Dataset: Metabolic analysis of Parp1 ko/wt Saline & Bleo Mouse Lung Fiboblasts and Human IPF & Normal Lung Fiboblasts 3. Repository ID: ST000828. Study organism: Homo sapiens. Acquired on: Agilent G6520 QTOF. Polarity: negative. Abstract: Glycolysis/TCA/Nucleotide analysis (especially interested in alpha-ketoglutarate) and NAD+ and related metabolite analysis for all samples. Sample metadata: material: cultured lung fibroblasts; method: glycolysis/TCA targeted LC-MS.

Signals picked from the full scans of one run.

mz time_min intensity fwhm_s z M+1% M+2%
409.235 2.27 8.8e2 8 - - -
444.255 2.27 8.3e2 8 - - -
634.609 2.27 8.2e2 12 - - -
305.246 2.29 2.4e3 30 - - -
217.013 2.29 2.2e3 4 - - -
386.327 2.29 1.6e3 11 - - -
327.231 2.29 1.6e3 31 - - -
224.026 2.29 1.2e3 8 - - -
823.591 2.29 8.8e2 7 - - -
239.157 2.30 2.7e3 22 - - -
626.345 2.30 1.4e3 13 - - -
435.269 2.30 1.3e3 4 - - -
280.241 2.30 1.3e3 12 - - -
367.238 2.30 7.7e2 15 - - -
531.317 2.32 1.1e3 9 - - -
579.343 2.32 1.1e3 25 - - -
621.589 2.32 1.0e3 11 - - -
756.589 2.32 1.0e3 6 - - -
641.529 2.32 9.3e2 9 - - -
266.091 2.32 8.8e2 9 - - -
219.174 2.32 8.3e2 10 - - -
443.244 2.34 2.3e3 19 - - -
690.594 2.34 1.9e3 6 - - -
211.096 2.34 1.6e3 14 - - -
475.225 2.34 1.5e3 27 - - -
603.346 2.34 1.2e3 39 - - -
581.358 2.34 1.1e3 18 - - -
254.096 2.34 1.1e3 16 - - -
89.024 2.34 9.6e2 12 - - -
299.178 2.35 1.3e3 12 - - -
113.023 2.35 1.2e3 20 - - -
356.102 2.37 1.5e3 15 - - -
135.045 2.37 1.3e3 13 - - -
207.070 2.37 1.3e3 19 - - -
405.227 2.39 3.2e3 22 1 34 -
447.192 2.39 2.7e3 23 - - -
205.157 2.39 9.4e2 10 - - -
347.009 2.39 9.3e2 17 - - -
305.017 2.39 8.8e2 13 - - -
667.558 2.39 8.8e2 9 - - -
134.046 2.40 3.2e3 17 - - -
91.022 2.40 1.6e3 21 - - -
267.111 2.40 1.5e3 18 - - -
93.034 2.40 1.4e3 11 - - -
163.062 2.40 1.4e3 21 - - -
259.098 2.42 3.4e3 11 - - -
297.048 2.42 1.9e3 16 - - -
149.009 2.42 1.7e3 15 - - -
143.107 2.42 1.4e3 20 - - -
165.977 2.42 1.0e3 6 - - -
849.649 2.44 9.8e2 14 - - -
687.587 2.45 2.4e3 8 - - -
367.242 2.45 1.6e3 11 - - -
978.976 2.45 1.4e3 32 - - -
183.003 2.45 1.1e3 12 - - -
658.546 2.47 3.3e3 13 - - -
231.046 2.47 2.5e3 11 - - -
710.613 2.47 2.3e3 6 1 54 -
661.498 2.47 1.5e3 9 1 58 -
642.560 2.47 1.0e3 7 - - -
601.655 2.47 9.6e2 8 - - -
449.172 2.49 3.6e3 12 1 31 43
302.065 2.49 3.6e3 12 - - -
705.526 2.49 3.5e3 6 - - -
599.497 2.49 2.2e3 8 - - -
558.466 2.49 2.1e3 9 1 48 60
738.529 2.49 1.8e3 5 - - -
663.506 2.49 1.6e3 8 1 52 59
635.478 2.49 1.4e3 10 - - -
201.035 2.49 1.4e3 16 - - -
671.575 2.49 1.1e3 12 - - -
637.485 2.49 1.1e3 8 - - -
721.147 2.49 1.0e3 8 - - -
363.231 2.49 9.5e2 10 - - -
1005.970 2.50 3.3e3 23 1 32 -
389.253 2.50 3.0e3 6 - - -
590.490 2.50 2.7e3 9 - - -
706.993 2.50 2.2e3 495 - - -
620.486 2.50 1.7e3 8 1 48 -
128.035 2.50 1.5e3 18 - - -
645.127 2.50 1.2e3 8 1 53 58
381.183 2.50 1.2e3 8 - - -
602.661 2.50 1.0e3 6 - - -
363.226 2.50 1.0e3 9 - - -
277.058 2.50 1.0e3 11 - - -
636.481 2.50 9.5e2 8 - - -
469.941 2.50 9.4e2 16 - - -
662.492 2.50 9.1e2 8 - - -
942.009 2.50 8.1e2 20 - - -
442.276 2.50 8.0e2 8 - - -
275.133 2.50 7.5e2 6 - - -
691.974 2.52 2.6e3 32 - - -
151.053 2.52 2.5e3 20 - - -
261.061 2.52 2.3e3 21 - - -
757.975 2.52 1.3e3 22 - - -
719.147 2.52 1.3e3 9 - - -
481.963 2.52 1.1e3 19 - - -
199.035 2.52 1.1e3 6 - - -
867.186 2.52 1.0e3 5 1 67 93
720.147 2.52 9.6e2 7 - - -
